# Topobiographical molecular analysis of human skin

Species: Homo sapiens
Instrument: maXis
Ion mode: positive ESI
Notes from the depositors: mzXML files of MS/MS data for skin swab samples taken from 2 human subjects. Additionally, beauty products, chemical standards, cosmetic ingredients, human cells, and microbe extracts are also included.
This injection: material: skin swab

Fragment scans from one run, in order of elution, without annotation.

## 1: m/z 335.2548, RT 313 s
#MZ | relative abundance
105.0314 | 24
106.0406 | 27
113.0618 | 32
119.0130 | 24
122.0733 | 30
123.1234 | 32
127.0749 | 24
149.0580 | 65
149.0787 | 28
150.0629 | 100
151.1150 | 33
163.1072 | 27
182.0974 | 33
191.1081 | 49
197.0568 | 28
207.0985 | 24
211.0369 | 26
215.1844 | 28
217.1165 | 28
221.9565 | 27
231.0524 | 28
252.2524 | 27
267.1073 | 28
271.0797 | 26
275.1983 | 26
333.1694 | 43
333.2050 | 49
333.6610 | 30

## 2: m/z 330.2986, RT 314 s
#MZ | relative abundance
95.0857 | 5
105.0332 | 19
121.1029 | 5
123.1146 | 5
124.9902 | 5
135.0818 | 5
143.0717 | 4
149.0588 | 100
149.1346 | 5
150.0648 | 11
155.1078 | 4
159.1175 | 4
187.1463 | 5
195.1369 | 8
219.2103 | 7
235.9528 | 5
239.1981 | 4
241.1902 | 7
243.0944 | 5
265.2228 | 5
270.1149 | 5
271.1681 | 5
277.1760 | 5
278.1808 | 4
279.2290 | 9
287.1446 | 5
295.2290 | 10
296.2275 | 7

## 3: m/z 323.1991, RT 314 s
#MZ | relative abundance
105.0314 | 4
107.0487 | 6
115.0539 | 3
119.0847 | 3
133.0630 | 4
147.0804 | 8
149.0546 | 4
151.0740 | 9
152.0355 | 4
171.1075 | 3
176.0834 | 4
177.0917 | 3
189.0716 | 6
195.0734 | 4
201.0955 | 3
203.0841 | 4
209.1092 | 3
225.1493 | 3
238.1999 | 3
259.1701 | 11
268.0441 | 4
269.1151 | 5
283.0893 | 3
292.1458 | 4
295.1747 | 4
321.1099 | 100
321.2028 | 36
321.2709 | 4

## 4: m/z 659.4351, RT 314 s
#MZ | relative abundance
121.1022 | 10
125.0942 | 18
167.0848 | 9
181.1201 | 20
227.1265 | 26
235.1443 | 10
283.1540 | 9
299.1274 | 12
300.1312 | 9
312.1811 | 9
317.2070 | 11
321.1080 | 100
321.2019 | 12
337.1020 | 10
352.2048 | 10
365.1369 | 35
366.1498 | 9
397.2219 | 11
415.2317 | 38
417.2525 | 11
453.2486 | 28
454.2552 | 9
471.2590 | 20
472.2697 | 10
521.1127 | 9
623.3448 | 46
624.3309 | 11
641.3707 | 15

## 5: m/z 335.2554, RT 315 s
#MZ | relative abundance
95.0489 | 37
105.0335 | 32
106.0354 | 35
107.0697 | 38
125.1003 | 33
139.1114 | 41
148.9502 | 35
149.0597 | 100
150.0620 | 49
151.0623 | 57
183.0996 | 37
193.0094 | 32
209.0517 | 30
216.1071 | 48
221.1136 | 24
234.2002 | 30
235.1748 | 33
239.0814 | 32
264.2007 | 32
275.1970 | 48
276.1675 | 37
281.2358 | 33
301.1999 | 32
317.1986 | 38
318.1992 | 32
327.0411 | 33
333.1983 | 79

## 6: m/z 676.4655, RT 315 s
#MZ | relative abundance
109.1024 | 5
145.0979 | 5
149.0689 | 6
163.0748 | 7
227.1259 | 6
320.2098 | 6
321.1052 | 8
321.2074 | 5
327.1849 | 5
337.1049 | 34
338.1071 | 15
363.1725 | 6
365.1362 | 100
366.1388 | 19
374.1747 | 5
415.2308 | 10
438.2343 | 5
471.2523 | 6
472.6949 | 5
543.3450 | 6
603.3402 | 5
639.4366 | 7
641.3486 | 6
643.3658 | 5
657.4246 | 6
659.4606 | 6
673.3853 | 8
673.4925 | 6

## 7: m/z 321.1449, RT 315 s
#MZ | relative abundance
101.0089 | 47
105.0692 | 47
113.0948 | 47
117.0002 | 47
147.0780 | 43
157.0965 | 49
168.9222 | 47
177.0848 | 49
179.1423 | 43
208.0985 | 47
214.0603 | 41
215.0242 | 41
226.1439 | 41
237.9607 | 41
250.0219 | 47
251.1203 | 47
259.2090 | 51
283.0192 | 43
283.1630 | 55
289.1022 | 45
305.2146 | 45
308.1412 | 59
310.1261 | 43
314.1726 | 45
318.3222 | 45
318.3519 | 49
319.1793 | 100
319.2478 | 47

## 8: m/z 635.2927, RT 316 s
#MZ | relative abundance
97.1030 | 12
109.0663 | 11
117.0626 | 10
129.0653 | 13
131.0889 | 13
144.1010 | 13
149.0619 | 13
155.0856 | 16
157.0999 | 17
159.1176 | 13
215.1438 | 12
259.1689 | 50
319.1898 | 31
320.1962 | 15
321.1108 | 100
321.2024 | 15
322.1143 | 16
337.1034 | 26
338.1093 | 14
390.7179 | 14
455.2275 | 10
522.3254 | 11
531.0709 | 11
559.2697 | 47
560.2802 | 22
597.3329 | 19
600.3943 | 11
633.3514 | 12

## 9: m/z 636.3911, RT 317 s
#MZ | relative abundance
91.0560 | 11
117.0701 | 16
119.0845 | 9
129.0718 | 12
142.0788 | 22
143.0858 | 20
145.0969 | 18
157.1044 | 16
158.1087 | 10
197.1303 | 12
199.1473 | 37
200.1520 | 18
259.1683 | 63
260.1684 | 15
301.1793 | 10
319.1878 | 26
320.1951 | 10
321.1099 | 14
337.1004 | 13
349.1631 | 12
379.2103 | 15
451.2361 | 12
494.7631 | 10
499.2526 | 11
500.2550 | 9
559.2751 | 100
560.2787 | 31
634.2990 | 9

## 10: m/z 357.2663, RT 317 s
#MZ | relative abundance
93.0764 | 7
105.0332 | 35
111.0829 | 6
121.0979 | 7
123.0794 | 6
133.0654 | 6
141.1213 | 6
145.1004 | 7
149.0570 | 6
155.1054 | 7
157.0827 | 9
158.0960 | 9
163.0312 | 6
163.0750 | 100
164.0813 | 6
172.1182 | 6
202.1078 | 6
213.1085 | 6
223.1669 | 7
248.1267 | 6
277.1862 | 6
294.2293 | 7
298.2639 | 7
298.9991 | 7
309.2059 | 7
337.2336 | 6
355.1326 | 7
355.2375 | 6

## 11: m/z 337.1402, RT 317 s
#MZ | relative abundance
97.0697 | 6
98.9771 | 6
105.0366 | 5
109.1078 | 8
115.0535 | 6
129.0685 | 7
145.1051 | 6
147.1167 | 8
149.0934 | 6
163.0769 | 6
171.0972 | 7
173.0323 | 6
196.1044 | 6
199.0676 | 7
209.1496 | 6
221.0276 | 7
233.1457 | 7
235.1421 | 7
239.0661 | 6
239.9708 | 6
244.0969 | 6
263.0742 | 7
267.0490 | 7
277.1465 | 6
297.0839 | 6
308.8739 | 7
335.1844 | 12
335.2181 | 100

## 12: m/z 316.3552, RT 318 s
#MZ | relative abundance
105.0330 | 18
106.0855 | 16
110.1028 | 4
149.0594 | 100
150.0637 | 15
255.2311 | 31
256.2327 | 10
